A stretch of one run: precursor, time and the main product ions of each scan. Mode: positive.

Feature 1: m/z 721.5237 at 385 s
580.5356 <10000>,
59.0614 <3994>,
579.5287 <2028>,
57.0693 <683>,
253.2571 <621>,
95.0835 <579>,
580.7234 <347>,
581.5437 <338>,
450.3004 <214>,
98.1001 <207>

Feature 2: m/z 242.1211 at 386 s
106.0639 <10000>,
242.1217 <2223>,
214.0872 <1061>,
186.0638 <753>,
59.0611 <746>,
108.0812 <551>,
96.9761 <469>,
106.1384 <427>,
93.0671 <394>,
135.0437 <375>,
108.1017 <277>,
59.0803 <274>,
167.0393 <260>,
168.0503 <259>

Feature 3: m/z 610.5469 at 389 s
575.5015 <10000>,
311.2546 <7910>,
339.2906 <4465>,
95.0872 <2502>,
337.2756 <1802>,
81.0721 <1658>,
313.2709 <1522>,
97.0942 <1475>,
263.2336 <1392>,
125.0923 <1100>,
327.3291 <1100>,
247.2462 <1047>,
219.2000 <961>,
151.1500 <954>,
265.2493 <905>,
292.2949 <826>,
538.3196 <784>,
141.1208 <783>,
133.1022 <771>,
71.0815 <746>,
137.1331 <665>,
121.0926 <660>,
575.6398 <655>,
79.0599 <624>,
219.2316 <590>,
314.2676 <587>,
83.0792 <571>,
340.2830 <569>

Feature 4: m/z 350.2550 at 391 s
115.0936 <10000>,
171.1192 <7021>,
87.0671 <6055>,
143.0871 <3164>,
59.0318 <2239>,
117.0761 <1825>,
171.1802 <1064>,
89.0571 <856>,
298.2855 <831>,
204.0426 <784>,
71.0819 <611>,
257.8612 <543>,
208.1907 <514>,
133.1075 <511>,
343.7858 <475>,
270.0594 <471>,
71.0976 <463>,
87.1099 <462>,
153.8816 <439>,
208.1411 <438>,
204.2072 <400>,
88.0401 <392>,
180.1277 <389>,
204.0852 <378>

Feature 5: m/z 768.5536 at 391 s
768.5443 <10000>,
725.5087 <5449>,
164.0096 <3447>,
605.5536 <2947>,
627.5343 <2742>,
111.1171 <1337>,
120.9644 <1135>,
267.2708 <955>,
204.1800 <861>,
81.0660 <654>,
123.8970 <625>,
145.9975 <623>,
542.8906 <613>,
565.1663 <558>,
164.0666 <521>,
628.5042 <506>,
285.2153 <472>,
147.1172 <450>,
705.8141 <450>,
443.2522 <403>,
393.0435 <395>,
362.2893 <381>,
645.5312 <323>,
627.7309 <315>,
406.3049 <312>,
524.3189 <312>,
214.2595 <299>,
72.0275 <295>

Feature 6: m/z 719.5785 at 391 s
719.5784 <10000>,
579.5391 <1368>,
59.0599 <1285>,
126.9483 <961>,
144.1638 <678>,
678.3936 <599>,
377.2647 <563>,
349.2246 <415>,
62.9223 <411>,
333.8633 <388>,
340.6777 <374>,
468.4420 <312>,
196.1456 <262>,
526.9131 <240>,
447.6972 <233>,
538.9264 <231>,
668.7327 <230>,
605.2558 <226>,
323.2491 <221>,
444.7320 <215>,
585.7311 <200>,
679.2755 <200>,
370.6963 <199>,
421.4602 <198>,
178.9002 <198>,
422.2270 <198>,
321.9406 <188>,
637.8021 <186>

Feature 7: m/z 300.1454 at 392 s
106.0653 <10000>,
45.0317 <4038>,
282.1313 <3550>,
93.0559 <3071>,
200.8748 <2781>,
213.1093 <1601>,
119.0003 <1548>,
121.0131 <1498>,
137.0100 <1284>,
148.0168 <1263>,
149.0443 <1234>,
153.0701 <975>,
114.1339 <704>,
45.0539 <696>,
97.9519 <605>,
93.0849 <592>,
195.0288 <592>,
125.0749 <574>,
187.0040 <568>,
85.0214 <522>,
177.8186 <491>,
290.3236 <490>

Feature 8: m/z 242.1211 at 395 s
106.0668 <10000>,
93.0555 <1812>,
242.1244 <1593>,
60.0710 <592>,
106.1135 <440>,
201.0347 <425>,
168.0330 <384>,
57.9447 <289>,
165.2133 <274>,
182.0712 <270>,
69.0991 <255>,
60.9286 <253>,
113.0460 <253>,
121.9668 <253>,
93.0880 <250>,
108.1232 <236>,
40.0039 <222>,
168.9391 <222>

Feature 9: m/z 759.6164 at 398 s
313.2733 <10000>,
314.2788 <6040>,
184.0764 <1852>,
340.2931 <1266>,
97.0753 <1046>,
57.0707 <664>,
103.0406 <540>,
240.2381 <467>,
449.7493 <456>,
95.0842 <451>,
339.2914 <444>,
315.2589 <387>,
180.0849 <331>,
85.1022 <330>,
759.6189 <316>,
257.2482 <313>,
292.2428 <309>,
81.0794 <307>,
342.3116 <297>,
476.4077 <283>,
231.1887 <256>,
634.4969 <244>,
105.0812 <235>,
475.3666 <221>,
145.0905 <215>,
95.1109 <208>,
315.3383 <204>,
171.1135 <201>

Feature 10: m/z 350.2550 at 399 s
115.0951 <10000>,
87.0636 <3228>,
171.1200 <2932>,
115.0532 <2482>,
89.0422 <1627>,
113.0467 <1600>,
143.0882 <1223>,
115.1319 <1196>,
117.0716 <816>,
107.0755 <751>,
158.0949 <695>,
57.0735 <588>,
89.0726 <532>,
248.3144 <410>,
347.1616 <330>,
60.0218 <276>,
178.0406 <240>,
319.0092 <228>,
317.1140 <227>

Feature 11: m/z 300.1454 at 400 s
300.1419 <10000>,
106.0637 <9614>,
282.1424 <2028>,
191.0542 <1244>,
138.8394 <974>,
147.0231 <740>,
56.0818 <739>,
193.0674 <618>,
45.0352 <583>,
106.1107 <571>,
135.1119 <459>,
93.0548 <442>,
282.1993 <399>,
264.1269 <368>,
87.0562 <349>,
213.0754 <287>,
293.0013 <253>,
252.8782 <238>,
89.0760 <236>

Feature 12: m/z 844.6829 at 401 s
682.6345 <10000>,
664.6237 <7573>,
646.6094 <1048>,
683.6309 <624>,
282.2808 <512>,
265.2496 <335>,
60.0434 <328>,
628.5971 <323>,
664.7893 <282>,
665.6190 <267>,
682.8665 <242>,
382.3605 <202>,
424.3797 <202>

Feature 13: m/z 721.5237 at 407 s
59.0606 <10000>,
606.5317 <1105>,
663.4410 <1019>,
579.3121 <730>,
607.3893 <581>,
60.0652 <478>,
504.4110 <448>,
362.4310 <440>,
703.5184 <329>,
702.6619 <309>,
427.7092 <294>,
90.9789 <291>,
501.2842 <289>,
592.2686 <289>,
549.1078 <275>,
270.0296 <272>,
179.8386 <272>,
148.8395 <263>,
516.7700 <259>,
456.1542 <256>,
223.2730 <256>,
499.9605 <255>,
564.6684 <255>,
613.1666 <244>,
573.6167 <242>,
669.0516 <242>

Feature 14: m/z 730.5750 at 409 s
339.2891 <10000>,
392.2881 <3774>,
69.0448 <1057>,
367.3189 <891>,
589.5558 <594>,
289.2770 <582>,
109.1018 <567>,
121.0980 <511>,
307.2962 <479>,
71.0542 <463>,
95.0870 <443>,
393.3077 <348>,
44.0515 <335>,
294.3083 <317>,
265.2547 <232>,
80.9509 <200>

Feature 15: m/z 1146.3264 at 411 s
429.0908 <10000>,
445.1165 <8418>,
371.0997 <7573>,
503.1018 <6016>,
355.0673 <4978>,
281.0599 <2483>,
295.1125 <2410>,
667.1667 <1814>,
372.1143 <1506>,
221.0806 <1490>,
432.4468 <1333>,
519.1364 <1166>,
430.1210 <1150>,
355.3246 <1136>,
355.8967 <1057>,
429.1880 <954>,
529.4561 <953>,
1146.3236 <940>,
601.5355 <867>,
577.1497 <857>,
665.0873 <837>,
927.3013 <831>,
995.0794 <831>,
292.3163 <802>,
371.2141 <758>,
963.2336 <753>,
747.2451 <749>,
826.0494 <732>

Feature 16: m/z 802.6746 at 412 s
640.6262 <10000>,
622.6151 <7290>,
184.0740 <2142>,
185.0796 <1967>,
759.5220 <1289>,
641.6283 <755>,
339.2976 <730>,
605.5507 <594>,
604.6048 <563>,
318.3076 <548>,
623.6190 <428>,
341.2890 <406>,
802.6732 <405>,
318.3411 <402>,
496.8578 <385>,
522.3380 <320>,
140.0807 <312>,
640.8406 <311>,
282.2705 <291>,
59.0638 <281>,
629.9930 <277>,
759.5947 <272>,
640.9000 <272>,
714.7490 <263>,
158.1919 <255>,
606.0073 <248>,
622.8051 <227>,
301.0197 <219>

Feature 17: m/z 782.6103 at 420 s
641.5862 <10000>,
71.0865 <1140>,
602.5845 <961>,
323.2020 <840>,
648.4228 <786>,
184.0813 <740>,
642.5920 <709>,
183.2041 <671>,
253.2589 <637>,
641.7461 <608>,
204.1740 <598>,
552.3224 <572>,
275.3055 <555>,
764.5993 <548>,
496.3848 <540>,
287.2334 <506>,
57.0719 <465>,
139.1527 <451>,
338.2718 <417>,
69.0714 <410>,
238.0473 <404>,
44.0481 <378>,
292.3060 <369>,
85.0957 <366>,
264.2662 <346>,
139.8586 <307>,
146.1798 <287>,
643.2084 <280>

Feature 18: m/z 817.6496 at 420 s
184.0700 <10000>,
817.6547 <5098>,
185.0796 <1953>,
86.0968 <1020>,
124.9988 <728>,
109.1065 <707>,
456.2152 <646>,
166.0551 <565>,
289.2087 <411>,
241.0287 <342>,
798.7500 <261>,
701.1411 <255>,
310.2885 <231>,
137.1214 <225>,
89.0598 <223>,
338.2819 <219>,
453.8134 <208>

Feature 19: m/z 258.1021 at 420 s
106.0659 <10000>,
186.0557 <7612>,
258.1039 <5435>,
93.0554 <5000>,
133.0065 <3191>,
108.0765 <2646>,
71.0299 <2073>,
216.1129 <1248>,
93.0969 <963>,
106.1019 <958>,
242.0629 <800>,
133.0413 <713>,
43.0343 <543>,
186.2169 <456>,
220.0594 <455>,
77.9858 <415>,
95.0625 <415>,
131.0798 <385>,
236.0325 <352>

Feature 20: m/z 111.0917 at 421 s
96.0681 <10000>,
56.0500 <7153>,
95.0631 <2449>,
83.0579 <2065>,
83.0866 <833>,
69.0623 <667>,
83.1066 <583>,
53.0338 <544>

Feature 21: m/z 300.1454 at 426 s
300.1433 <10000>,
106.0651 <5581>,
282.1406 <1188>,
252.0842 <825>,
83.0883 <800>,
137.0101 <634>,
168.0455 <515>,
69.0419 <429>,
53.0347 <393>,
106.1130 <375>,
107.0738 <352>,
147.1201 <341>,
241.1648 <302>,
53.0520 <300>,
69.0562 <263>,
64.9209 <191>,
128.1463 <183>

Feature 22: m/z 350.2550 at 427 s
115.0947 <10000>,
87.0631 <6025>,
143.0861 <3137>,
61.0065 <2898>,
171.1218 <2394>,
143.0450 <1252>,
89.0399 <1129>,
59.0336 <1104>,
171.1530 <534>,
117.0717 <514>,
61.0276 <490>,
45.0346 <489>,
228.8198 <484>,
88.0584 <482>,
252.2128 <437>,
80.0282 <408>,
339.7099 <377>,
264.9856 <359>,
219.0107 <354>,
76.9244 <350>,
199.1087 <325>,
143.1520 <325>

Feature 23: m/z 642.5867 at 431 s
578.5834 <10000>,
348.2978 <5889>,
312.2716 <5249>,
642.5798 <4302>,
284.2904 <2795>,
90.0379 <2079>,
384.3374 <1742>,
346.0958 <1497>,
43.0548 <1411>,
123.1123 <1025>,
579.5579 <958>,
624.5736 <936>,
295.2880 <894>,
323.8785 <881>,
168.1732 <820>,
59.0585 <783>,
266.2702 <777>,
266.3055 <775>,
148.9329 <759>,
578.6774 <676>,
558.5026 <598>,
148.9615 <596>,
578.7733 <560>,
284.3442 <532>,
267.2914 <528>,
348.3611 <516>,
339.2717 <448>,
580.1694 <437>

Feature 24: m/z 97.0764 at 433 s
97.0775 <10000>,
56.0502 <9326>,
42.0370 <4011>

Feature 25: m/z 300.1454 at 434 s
106.0648 <10000>,
300.1449 <8809>,
45.0341 <5439>,
282.1306 <4133>,
168.0488 <3701>,
93.0524 <2264>,
91.0547 <1998>,
147.0326 <1923>,
106.0959 <1572>,
257.0884 <1431>,
137.0025 <1191>,
89.0574 <1119>,
282.1737 <966>,
165.0485 <950>,
45.0550 <830>,
149.0563 <716>,
252.0954 <664>,
55.0495 <590>,
154.8884 <440>,
106.1260 <437>

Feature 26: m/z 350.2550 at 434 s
115.0926 <10000>,
171.1150 <6958>,
87.0610 <6743>,
45.0352 <3884>,
128.0670 <1903>,
89.0391 <1591>,
57.0420 <1427>,
143.0857 <722>,
165.9895 <703>,
117.0727 <619>,
56.0497 <507>,
54.9213 <452>,
292.1861 <450>,
96.9541 <407>,
89.0663 <371>,
89.1049 <343>,
308.6820 <320>

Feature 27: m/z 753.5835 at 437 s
753.5781 <10000>,
439.2911 <2546>,
465.3042 <2126>,
243.2003 <1482>,
148.1126 <1239>,
303.1407 <1017>,
481.3248 <984>,
358.3454 <978>,
289.1473 <978>,
345.2010 <936>,
495.3500 <912>,
509.3554 <912>,
151.1502 <901>,
508.1209 <886>,
493.3174 <854>,
369.2071 <853>,
133.1062 <789>,
301.1331 <746>,
561.3711 <737>,
265.1106 <699>,
479.3340 <691>,
577.4064 <665>,
575.4164 <649>,
413.2840 <623>,
337.0370 <596>,
445.3864 <595>,
357.2237 <581>,
385.2474 <571>

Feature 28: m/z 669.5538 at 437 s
669.5473 <10000>,
507.3933 <1407>,
359.3398 <980>,
541.7379 <972>,
660.0701 <916>,
283.2520 <846>,
323.3126 <844>,
219.0651 <789>,
652.7008 <697>,
378.8245 <690>,
663.7169 <684>,
488.4941 <586>,
394.4483 <547>,
324.3255 <526>,
584.2028 <460>,
121.0166 <453>,
228.0098 <427>,
622.5901 <427>,
635.0348 <424>,
284.1128 <422>,
474.8669 <422>,
491.3674 <422>,
360.7007 <421>,
448.0329 <395>,
649.5630 <394>

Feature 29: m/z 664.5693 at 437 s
664.5690 <10000>,
337.2719 <2551>,
552.3283 <2167>,
600.5620 <1335>,
608.3992 <1138>,
629.5562 <1039>,
601.5741 <803>,
159.1211 <795>,
311.0197 <761>,
630.5563 <759>,
646.6071 <673>,
264.8409 <614>,
615.7869 <597>,
133.0932 <583>,
471.2789 <579>,
319.2967 <576>,
496.2920 <530>,
647.5490 <492>,
367.3259 <485>,
590.7507 <442>,
435.3703 <425>,
43.0575 <412>,
352.6793 <400>,
203.0822 <334>,
522.8621 <323>,
608.3137 <289>,
368.3282 <285>,
159.1530 <280>

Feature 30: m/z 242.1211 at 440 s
106.0655 <10000>,
242.1187 <1554>,
168.0477 <1144>,
93.0538 <769>,
78.9834 <516>,
183.0674 <471>,
178.0676 <448>,
66.0452 <439>,
106.1370 <413>,
198.0907 <325>,
91.0189 <265>,
150.0338 <265>,
183.0993 <242>,
83.0839 <237>,
182.0531 <209>,
126.1685 <207>

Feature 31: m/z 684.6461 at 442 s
666.6396 <10000>,
60.0451 <3223>,
300.2900 <1864>,
264.2711 <1863>,
282.2764 <1826>,
648.6300 <1558>,
265.2422 <1093>,
310.3139 <894>,
57.0696 <806>,
630.5914 <713>,
667.6437 <701>,
666.8335 <661>,
69.0670 <554>,
649.6410 <477>,
666.7605 <447>,
618.6128 <345>,
426.3872 <342>,
537.5681 <335>,
384.3791 <295>,
452.1159 <280>,
280.9054 <248>,
293.2854 <246>,
412.3832 <234>,
638.6695 <230>,
627.4735 <224>,
670.3977 <207>,
355.0745 <206>,
667.7613 <204>

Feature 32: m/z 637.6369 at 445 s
593.5999 <10000>,
45.0454 <4941>,
309.3225 <4370>,
327.3359 <3445>,
310.3109 <2722>,
59.0588 <1243>,
376.0681 <396>,
133.0789 <342>,
276.2964 <315>,
377.7300 <313>,
514.9079 <310>,
377.3025 <299>,
593.8192 <291>,
575.6507 <277>,
576.5738 <277>,
313.7383 <244>,
597.9024 <244>,
139.0805 <236>,
462.6558 <224>,
228.1227 <221>,
290.0399 <217>,
58.9191 <213>,
559.0169 <213>,
334.8027 <207>,
176.1970 <207>,
281.9822 <206>,
291.9997 <204>

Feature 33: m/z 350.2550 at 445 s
115.0915 <10000>,
171.1199 <8086>,
87.0636 <6113>,
117.0732 <5498>,
56.0458 <2262>,
115.0573 <2010>,
89.0630 <1678>,
291.1492 <1074>,
150.1006 <852>,
143.0833 <851>,
171.1900 <821>,
115.1438 <746>,
304.2988 <741>,
88.0615 <682>,
143.9270 <662>,
209.9929 <643>,
171.8489 <639>,
323.1469 <606>,
291.3424 <597>,
255.2015 <591>,
253.1616 <554>,
257.2818 <553>

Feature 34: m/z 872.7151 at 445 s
692.6504 <10000>,
710.6667 <9473>,
872.7050 <5127>,
677.3149 <1526>,
210.2065 <1495>,
692.5638 <1471>,
454.3849 <1460>,
687.5789 <1455>,
424.3781 <1378>,
141.1597 <1203>,
692.7979 <1115>,
310.3135 <1113>,
321.8625 <772>,
692.9070 <762>,
532.4924 <762>,
328.3101 <726>,
454.4401 <699>,
802.5919 <693>,
78.1026 <664>,
707.8044 <662>,
510.9912 <635>,
281.7528 <626>,
845.1472 <600>,
208.1707 <578>,
53.0559 <562>,
565.6384 <560>,
800.4956 <553>,
317.2377 <544>

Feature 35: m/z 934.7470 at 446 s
520.5167 <10000>,
762.7378 <7178>,
780.7380 <2012>,
538.5220 <1376>,
934.7432 <845>,
762.8624 <681>,
45.0473 <662>,
281.1635 <657>,
520.6956 <497>,
658.2805 <494>,
763.7319 <386>,
597.4683 <378>,
763.8442 <361>,
521.5236 <345>,
520.4428 <331>,
764.6133 <297>,
658.3701 <295>,
93.9347 <280>,
774.5914 <268>,
672.8331 <262>,
520.7346 <243>,
674.5098 <243>,
692.5447 <237>,
393.1446 <235>,
825.9691 <235>,
396.3426 <230>,
84.1026 <223>,
460.1017 <221>

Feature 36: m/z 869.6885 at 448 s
869.6913 <10000>,
59.0614 <2944>,
631.9779 <514>,
602.5742 <376>,
156.9898 <339>,
798.0576 <320>,
268.2249 <316>,
762.1577 <313>,
218.7732 <290>,
674.6727 <285>,
206.9410 <273>,
469.4762 <252>,
498.7674 <250>,
567.5663 <250>,
702.7711 <241>,
678.6846 <240>,
733.0399 <234>,
353.0296 <233>,
442.7007 <225>,
573.1151 <220>,
274.0385 <219>,
358.0439 <219>,
646.4846 <218>,
360.6789 <218>,
268.2770 <216>,
300.1736 <216>,
328.3936 <216>,
88.8939 <215>

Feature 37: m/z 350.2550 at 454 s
115.0928 <10000>,
87.0615 <9189>,
171.1214 <6133>,
115.0633 <3621>,
117.0707 <2759>,
56.0503 <2705>,
214.1632 <2036>,
305.2609 <1987>,
56.0643 <1572>,
59.0407 <1368>,
147.0338 <1222>,
196.0735 <1071>,
143.0768 <1069>,
207.0161 <833>,
130.9898 <713>,
277.9604 <617>,
317.9448 <613>,
143.1317 <612>,
59.0775 <611>,
165.9817 <611>

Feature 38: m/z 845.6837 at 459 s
184.0730 <10000>,
845.6791 <5264>,
185.0697 <891>,
184.1449 <580>,
166.0639 <569>,
666.6468 <506>,
116.1080 <448>,
638.8388 <367>,
684.6622 <283>,
184.2003 <269>,
183.1507 <265>,
184.8183 <260>,
141.1796 <223>

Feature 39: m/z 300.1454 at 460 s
300.1442 <10000>,
106.0656 <5171>,
282.1327 <2156>,
103.9232 <1121>,
108.9744 <950>,
93.0560 <746>,
185.0507 <662>,
137.0095 <611>,
294.0347 <562>,
225.9850 <541>,
73.0304 <494>,
57.0121 <433>,
290.3578 <401>,
47.9969 <362>,
105.1329 <349>,
50.0276 <337>,
243.0470 <336>,
266.1581 <336>

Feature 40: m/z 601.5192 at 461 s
601.5213 <10000>,
45.0322 <2600>,
480.2653 <1814>,
545.3441 <1122>,
167.1319 <793>,
71.9643 <688>,
577.8346 <507>,
531.8533 <459>,
155.0596 <447>,
61.9189 <422>,
566.4031 <414>,
104.9690 <391>,
582.6348 <385>,
335.7516 <384>,
248.1871 <356>,
443.9205 <356>,
69.9082 <355>,
61.0766 <334>,
265.2942 <334>,
415.2102 <331>,
228.2009 <330>,
258.2408 <326>,
535.3318 <326>,
545.9628 <325>

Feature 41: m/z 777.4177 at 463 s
777.4194 <10000>,
709.3818 <7598>,
710.4242 <1329>,
264.2668 <688>,
377.9268 <670>,
709.5593 <595>,
107.0805 <580>,
633.6482 <534>,
534.5486 <532>,
534.4958 <461>,
535.3857 <410>,
731.1890 <396>,
535.3485 <393>,
710.0103 <321>,
93.9292 <313>,
437.8293 <296>,
250.1910 <295>,
230.8289 <279>,
305.2814 <266>,
358.0659 <266>,
621.1723 <262>,
280.7372 <260>,
353.8397 <254>,
240.7777 <251>,
417.7658 <247>,
760.2386 <246>,
337.1124 <242>,
420.0082 <240>

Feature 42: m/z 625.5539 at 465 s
551.4780 <10000>,
439.3835 <2529>,
310.2078 <1798>,
552.4868 <1560>,
515.4498 <1316>,
69.0715 <1309>,
255.2044 <1301>,
441.3818 <1208>,
314.2946 <1154>,
327.2174 <1150>,
440.3976 <1124>,
403.3507 <1071>,
625.5504 <1069>,
235.1690 <995>,
344.3292 <984>,
71.0843 <964>,
409.3556 <938>,
264.2069 <897>,
122.0965 <887>,
97.1013 <880>,
343.2491 <863>,
383.3559 <826>,
263.2129 <804>,
453.3766 <768>,
271.2122 <729>,
285.2546 <722>,
395.3661 <699>,
241.2017 <678>

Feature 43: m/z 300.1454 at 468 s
300.1481 <10000>,
106.0657 <9062>,
264.1176 <1604>,
282.1326 <1249>,
89.0544 <1005>,
59.0637 <618>,
147.0214 <553>,
83.0865 <532>,
86.0579 <501>,
93.0631 <458>,
70.8972 <393>,
217.2545 <353>,
106.1330 <341>,
84.0921 <334>,
191.0778 <323>,
229.8264 <323>,
287.9355 <321>,
282.1994 <320>,
248.2594 <318>,
260.7853 <317>,
233.8756 <317>,
59.0382 <316>,
142.8360 <316>,
257.8819 <316>,
89.0755 <315>,
85.0956 <308>,
217.7969 <305>,
170.1140 <302>

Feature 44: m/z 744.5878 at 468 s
197.0810 <10000>,
163.1457 <2397>,
109.1028 <2267>,
177.1592 <1910>,
119.0835 <1904>,
181.0934 <1871>,
121.1030 <1588>,
727.5802 <1428>,
203.1767 <1375>,
101.0581 <1116>,
263.1368 <1108>,
123.1147 <1010>,
578.4270 <977>,
319.1996 <975>,
233.1083 <952>,
95.0859 <922>,
251.1298 <842>,
147.1254 <828>,
231.0962 <781>,
137.1352 <766>,
215.1125 <765>,
101.0762 <726>,
97.0993 <696>,
135.1141 <686>,
676.6278 <632>,
603.5153 <598>,
237.1179 <594>,
245.2190 <593>

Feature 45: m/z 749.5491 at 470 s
749.5491 <10000>,
709.3807 <4175>,
428.8439 <706>,
339.6774 <703>,
438.3411 <492>,
544.7643 <486>,
191.1022 <428>,
175.0592 <399>,
709.4967 <369>,
110.0577 <361>,
711.6626 <351>,
712.4216 <333>,
689.5554 <321>,
560.1053 <319>,
471.2688 <318>,
491.3672 <318>,
380.9294 <275>,
608.5880 <260>,
230.9511 <257>,
317.0739 <246>,
152.1268 <232>,
711.7664 <232>,
65.0213 <222>,
59.0599 <220>,
221.8165 <220>,
528.1373 <219>,
332.8929 <217>,
564.2185 <214>

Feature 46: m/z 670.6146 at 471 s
59.0610 <10000>,
348.2873 <9914>,
279.1236 <8354>,
326.1090 <5291>,
297.2505 <3914>,
606.6158 <3893>,
624.4316 <3879>,
606.7006 <3861>,
376.3310 <3792>,
652.6220 <3728>,
582.8573 <3125>,
326.2634 <3122>,
74.0921 <3093>,
627.3431 <2739>,
654.4174 <2460>,
311.3202 <2399>,
148.9071 <2178>,
90.0671 <2146>,
645.6590 <2141>,
322.2184 <2124>,
330.8019 <2108>,
276.9836 <2106>,
608.5748 <2031>,
358.0108 <1995>,
74.9867 <1977>,
263.8364 <1975>,
380.3013 <1975>,
175.2234 <1972>

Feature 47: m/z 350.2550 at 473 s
115.0902 <10000>,
143.0883 <2864>,
87.0634 <2817>,
171.1146 <2544>,
115.0555 <1910>,
103.0587 <1565>,
89.0460 <1469>,
45.0318 <1246>,
117.0756 <1078>,
171.1568 <757>,
117.1023 <455>,
87.1101 <449>,
327.0942 <376>,
203.1328 <367>,
335.2360 <367>,
113.0272 <342>,
142.9185 <342>,
82.9271 <320>,
190.1344 <320>

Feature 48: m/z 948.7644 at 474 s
534.5230 <10000>,
776.7503 <6709>,
794.7495 <1154>,
552.5347 <828>,
948.7591 <768>,
632.5495 <551>,
776.8928 <449>,
537.2933 <427>,
520.4885 <408>,
777.7465 <405>,
535.5176 <373>,
534.1969 <367>,
308.2886 <354>,
931.7086 <334>,
99.9289 <293>,
565.1340 <288>,
534.7346 <282>,
459.2683 <266>,
534.9052 <264>,
847.5657 <262>,
797.6068 <230>,
104.9429 <216>,
316.0947 <204>

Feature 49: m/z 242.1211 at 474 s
106.0659 <10000>,
196.0748 <1464>,
242.1189 <1395>,
93.0584 <1008>,
80.0481 <612>,
170.0603 <415>,
79.0001 <359>,
163.0605 <257>,
106.8731 <246>

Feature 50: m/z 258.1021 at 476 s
106.0642 <10000>,
258.1028 <5527>,
93.0574 <4004>,
168.0480 <2625>,
186.0546 <1714>,
240.0828 <966>,
166.0660 <825>,
217.0979 <727>,
73.0599 <704>,
222.0754 <470>,
240.1167 <390>,
131.1669 <389>,
106.9116 <388>,
217.1424 <368>

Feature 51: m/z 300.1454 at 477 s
106.0643 <10000>,
300.1429 <5679>,
80.0481 <1772>,
81.0678 <1188>,
252.0844 <1031>,
45.0326 <948>,
282.1255 <780>,
93.0593 <711>,
147.0287 <679>,
172.1108 <444>,
228.1089 <360>,
90.9723 <313>,
282.1971 <236>,
217.8141 <224>,
270.1065 <211>

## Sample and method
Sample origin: Mus musculus
Method: Q-TOF positive mode, MS/MS, CSH column
Data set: Metabolomics Workbench ST000321 - GNPS - Effects of LGG on current drinkers gut metabolism
